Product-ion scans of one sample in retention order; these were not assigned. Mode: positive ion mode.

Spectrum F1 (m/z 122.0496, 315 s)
strong (>30%): 105.0286
medium (5-30%): 106.0341 107.9844 122.0498
weak (<5%): 103.0140 105.0059 106.9709

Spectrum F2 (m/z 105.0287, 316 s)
strong (>30%): 105.0284
medium (5-30%): 77.0038 79.0179 103.0116

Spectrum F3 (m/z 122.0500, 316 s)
strong (>30%): 105.0283
medium (5-30%): 79.0207 106.0337 122.0505

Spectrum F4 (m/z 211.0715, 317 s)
strong (>30%): 211.0720
medium (5-30%): 86.0625 98.0149 146.9711 154.0169 154.0344 156.0263 183.0825
weak (<5%): 98.0591 126.0094 138.0730 155.0952 197.0638

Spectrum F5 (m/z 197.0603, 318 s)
strong (>30%): 197.0591
medium (5-30%): 98.0208 133.0460 141.0902 153.0068 161.0122 165.0352
weak (<5%): 124.0657 151.9288 167.9143 169.0734

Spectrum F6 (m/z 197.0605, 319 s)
strong (>30%): 197.0609
medium (5-30%): 127.0404 165.9408 169.0765 174.0164 176.0043 194.9444
weak (<5%): 78.9580 83.0487 98.0188 103.0094 113.0263 115.9058 120.0413 124.0682 125.0456 136.0638 148.9099 176.0253

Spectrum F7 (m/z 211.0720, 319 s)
strong (>30%): 211.0726
medium (5-30%): 86.0609 87.0653 98.0227 114.0494 123.0366 151.9526 183.0856 192.9717
weak (<5%): 98.9464 127.0332 142.0774 166.9670 167.0586 167.9991 168.9073 180.0159 182.9335 184.0874 194.0181 194.0518 195.0230

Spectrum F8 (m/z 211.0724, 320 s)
strong (>30%): 211.0732
medium (5-30%): 86.0610 125.0361 138.0749 149.9980 151.0335 154.0195
weak (<5%): 140.0937

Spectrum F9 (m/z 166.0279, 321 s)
strong (>30%): 120.0339
medium (5-30%): 84.9208 114.9305 123.0343 125.9401 139.0692 149.0106 154.0084 161.9525 166.0265
weak (<5%): 86.0597 151.0677

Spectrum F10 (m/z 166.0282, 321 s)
strong (>30%): 84.9236 120.0345 166.0270
medium (5-30%): 84.0454 91.0159 93.0335 103.0127 119.8818 121.0400 125.9424 143.9432 144.9322 145.9975 148.0257 149.0084 155.9765 161.9503

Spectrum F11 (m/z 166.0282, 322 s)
strong (>30%): 120.0362
medium (5-30%): 84.9254 91.0115 93.0320 103.0145 107.0044 121.0396 123.0518 125.9204 141.0052 148.9670 149.0109
weak (<5%): 125.9481 143.9374 148.8430 161.9511

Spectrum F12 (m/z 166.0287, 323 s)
strong (>30%): 120.0342
medium (5-30%): 84.9237 102.9313 103.0160 103.9085 117.0157 121.0369 130.9580 130.9990 135.0426 139.0886 143.9457 166.0323
weak (<5%): 107.0037 120.0717 122.8482 125.9174 148.9583

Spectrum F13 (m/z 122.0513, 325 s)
strong (>30%): 105.0284 122.0512
medium (5-30%): 79.0198 106.0176 106.0338
weak (<5%): 103.0084

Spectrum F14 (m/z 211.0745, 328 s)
strong (>30%): 211.0749
medium (5-30%): 86.0610 154.0245 183.0895
weak (<5%): 86.0437 87.0673 98.0362 111.0757 138.0800 139.0837 150.9430 164.9875

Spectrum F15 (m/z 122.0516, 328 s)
strong (>30%): 105.0296
medium (5-30%): 103.0121 106.0361 122.0518
weak (<5%): 79.0209 93.0342 104.0276

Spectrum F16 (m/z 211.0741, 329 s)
strong (>30%): 211.0748
medium (5-30%): 98.0221 114.9632 183.0884 184.0944
weak (<5%): 90.9413 107.0085 114.0488 114.0899 138.0785 153.1339 167.9629 168.0682 192.0378

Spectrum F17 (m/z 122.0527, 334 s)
strong (>30%): 105.0308 122.0514
medium (5-30%): 79.0217 98.9530 106.0354
weak (<5%): 78.0100 103.0167 104.9937 108.0329 108.9169

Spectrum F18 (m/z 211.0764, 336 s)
strong (>30%): 98.0245 211.0773
medium (5-30%): 79.0236 86.0613 114.0512 138.9820 142.0735 172.0576 209.0697
weak (<5%): 84.0091 84.9260 86.9283 140.0927 143.9477 153.1238 154.0895 155.0261 182.0373 183.0915 196.9345

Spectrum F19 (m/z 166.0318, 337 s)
strong (>30%): 120.0382 166.0315
medium (5-30%): 84.9265 121.0395 131.0042 143.9503 149.0093
weak (<5%): 79.0215 93.0334 102.9344 103.0159 107.0087 122.0468 146.9804 150.0098 161.9882

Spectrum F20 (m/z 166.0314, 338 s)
strong (>30%): 120.0383 166.0312
medium (5-30%): 121.0402 131.0059 149.0108
weak (<5%): 93.0326 103.0127 106.0546 107.0146 120.1007 120.9360 121.1251 121.1490 130.9871 132.0047 137.0462 137.0615 139.0737 143.9473 162.9495

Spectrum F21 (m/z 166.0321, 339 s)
strong (>30%): 120.0383 166.0315
medium (5-30%): 84.9280 103.0165 121.0412
weak (<5%): 79.0210 84.9082 99.0075 107.0060 117.8908 118.9043 124.0367 125.0503 131.0174 132.0099 134.1504 138.9451 143.9465 147.0690 149.0116

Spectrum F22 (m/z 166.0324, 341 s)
strong (>30%): 120.0385 166.0326
medium (5-30%): 84.9266 103.0158 121.0415 149.0086
weak (<5%): 107.0127 120.0050 161.9508

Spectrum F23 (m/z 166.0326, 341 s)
strong (>30%): 120.0379
medium (5-30%): 103.0160 121.0398
weak (<5%): 93.0324 102.9317 107.0110 121.0234 125.9413 131.0045 132.9931 143.0258 149.0072

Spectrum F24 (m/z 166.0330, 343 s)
strong (>30%): 120.0387
medium (5-30%): 84.9268 103.0158 121.0405 131.0064 148.0699 149.0079 166.0325
weak (<5%): 93.0370 118.0160 119.9212 120.9463 152.0042

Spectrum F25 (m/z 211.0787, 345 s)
strong (>30%): 211.0799
medium (5-30%): 86.0641 154.0236
weak (<5%): 87.0681 95.0518 99.0272 114.0514 127.0430 148.9652 155.0343 155.1019 163.9325 166.9701 167.1012 171.0578 183.0917 184.0979 204.0712

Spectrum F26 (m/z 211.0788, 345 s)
strong (>30%): 211.0786
medium (5-30%): 86.0641 115.9339 138.0816 154.0214 155.1031 166.0713 183.0905 209.0716
weak (<5%): 98.0214 188.8978

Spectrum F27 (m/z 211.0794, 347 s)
strong (>30%): 211.0784
medium (5-30%): 86.0623 98.0233 114.0521 183.0954
weak (<5%): 134.0528 140.0809 170.9596

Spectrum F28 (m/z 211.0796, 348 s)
strong (>30%): 211.0797
medium (5-30%): 98.0320 114.0512 115.9264 154.0240 166.0758 166.9837 183.0884
weak (<5%): 137.8515 155.0384

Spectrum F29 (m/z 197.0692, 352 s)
strong (>30%): 197.0715
medium (5-30%): 100.0372 150.0000 154.0173 161.0941 168.0202 169.0902 172.8986 174.9581 179.0649 190.8681
weak (<5%): 118.8808 133.9252

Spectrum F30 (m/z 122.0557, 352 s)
strong (>30%): 105.0333
medium (5-30%): 79.0246 103.0193 106.0356 122.0560

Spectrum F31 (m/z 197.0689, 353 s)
strong (>30%): 197.0691
medium (5-30%): 74.9014 98.0165 137.0275 154.0251 156.0756 163.0308 169.0711 174.8504 174.9379
weak (<5%): 155.0279 180.0378 181.0424 192.9186

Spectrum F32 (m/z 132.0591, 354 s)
strong (>30%): 86.0641 132.0571
medium (5-30%): 87.0591 92.9093 96.9729 99.9785 115.9244 117.9234 121.9246 123.8312

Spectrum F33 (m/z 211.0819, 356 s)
strong (>30%): 211.0814
medium (5-30%): 86.0637 91.0160 98.0246 115.0556 138.0825 141.0619 148.9522 154.0272 155.1147 157.0255 164.0205 183.0833
weak (<5%): 167.0300

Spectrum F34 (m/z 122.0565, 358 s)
strong (>30%): 105.0331
medium (5-30%): 79.0194 105.0073 106.0386 122.0556
weak (<5%): 102.9374 103.0199

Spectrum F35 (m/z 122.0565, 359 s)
strong (>30%): 105.0337
medium (5-30%): 103.0181 122.0559
weak (<5%): 79.0254 81.0005 95.0277 106.0145

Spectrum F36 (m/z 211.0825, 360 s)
strong (>30%): 211.0822
medium (5-30%): 86.0649 154.0217 183.0985
weak (<5%): 98.0270 113.0619 124.9927 126.0360 164.9524 194.0648

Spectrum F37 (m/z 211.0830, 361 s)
strong (>30%): 211.0827
medium (5-30%): 86.0667 98.0268 138.0822 156.1121 167.0712
weak (<5%): 74.9011 114.0333 133.9676 154.0228 183.1000 184.9652 192.9776

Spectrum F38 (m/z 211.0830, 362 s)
strong (>30%): 211.0819
medium (5-30%): 86.0656 98.0249 183.0962 194.0674
weak (<5%): 84.0487 87.0702 98.9394 103.0027 119.0464 138.0845 139.0106 154.0295

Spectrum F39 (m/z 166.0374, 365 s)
strong (>30%): 120.0425 166.0341
medium (5-30%): 103.0213 121.0461 149.0171
weak (<5%): 107.0137 120.0195 122.0485 124.0398 130.9973

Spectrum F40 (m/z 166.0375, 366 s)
strong (>30%): 120.0423
medium (5-30%): 103.0192 121.0472 131.0062 132.9762 166.0390
weak (<5%): 84.9237 98.0337 112.9296 118.0320 122.0840 130.9578 139.0809 149.0123 161.9505

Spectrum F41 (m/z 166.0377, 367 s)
strong (>30%): 120.0433 166.0364
medium (5-30%): 84.9302 93.0375 102.9365 121.0450 131.0105 154.0145
weak (<5%): 79.0248 151.8329

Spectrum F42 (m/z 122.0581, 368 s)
strong (>30%): 105.0352
medium (5-30%): 106.0384 122.0588
weak (<5%): 79.0290

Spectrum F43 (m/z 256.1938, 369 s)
strong (>30%): 256.1947
medium (5-30%): 88.0454
weak (<5%): 102.0522 129.0654 158.0394 201.0720 246.9877

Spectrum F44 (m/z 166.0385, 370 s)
strong (>30%): 120.0433
medium (5-30%): 93.0368 121.0436 149.0115 166.0394
weak (<5%): 77.0071 84.9275 86.0663 91.0208 102.9365 103.0203 125.0314 131.0130 139.0770

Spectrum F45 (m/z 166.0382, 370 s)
strong (>30%): 120.0420
medium (5-30%): 103.0191 121.0459 166.0399
weak (<5%): 95.0290 105.0339 131.0103 149.0220 152.9164 154.9952

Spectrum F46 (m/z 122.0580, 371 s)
strong (>30%): 105.0351
medium (5-30%): 79.0229 103.0257 122.0606
weak (<5%): 106.0403 106.9388

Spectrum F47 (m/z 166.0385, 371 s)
strong (>30%): 120.0439 166.0376
medium (5-30%): 121.0445 131.0073
weak (<5%): 84.9124 93.0248 105.0094 107.0117 136.0057 139.0781 143.9532 147.0414 149.0134 162.9418

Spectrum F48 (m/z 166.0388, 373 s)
strong (>30%): 120.0430
medium (5-30%): 121.0487 149.0143 166.0403
weak (<5%): 91.0276 103.0164 103.0350 121.9400 124.0540 125.0479 128.9473 133.8877 139.0838 149.0563 161.9600

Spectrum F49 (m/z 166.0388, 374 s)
strong (>30%): 120.0434
medium (5-30%): 121.0474 149.0179 166.0378
weak (<5%): 80.9193 91.0221 93.0396 103.0196 107.0118 120.0884 124.0452 131.0091 143.9178

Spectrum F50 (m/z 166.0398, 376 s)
strong (>30%): 120.0442
medium (5-30%): 103.0233 121.0477 166.0396
weak (<5%): 84.9319 107.0040 120.0156 132.0133 137.0245 143.9577 146.9981

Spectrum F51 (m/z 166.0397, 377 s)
strong (>30%): 120.0435
medium (5-30%): 103.0173 166.0392
weak (<5%): 84.9343 108.9915 118.0260 119.9826 121.0019 121.0428 124.0341 124.0658 137.0684 143.9564 149.0186

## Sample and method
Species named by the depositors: Homo sapiens
MS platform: maXis
Medium: tryptic soy broth
Method: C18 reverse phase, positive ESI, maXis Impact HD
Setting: aerobic
Strain: Lactobacillus gasseri SV-16A-US
Extract: SPE, 100% methanol elution
Material: culture supernatant
Dataset: HMP cultures full set
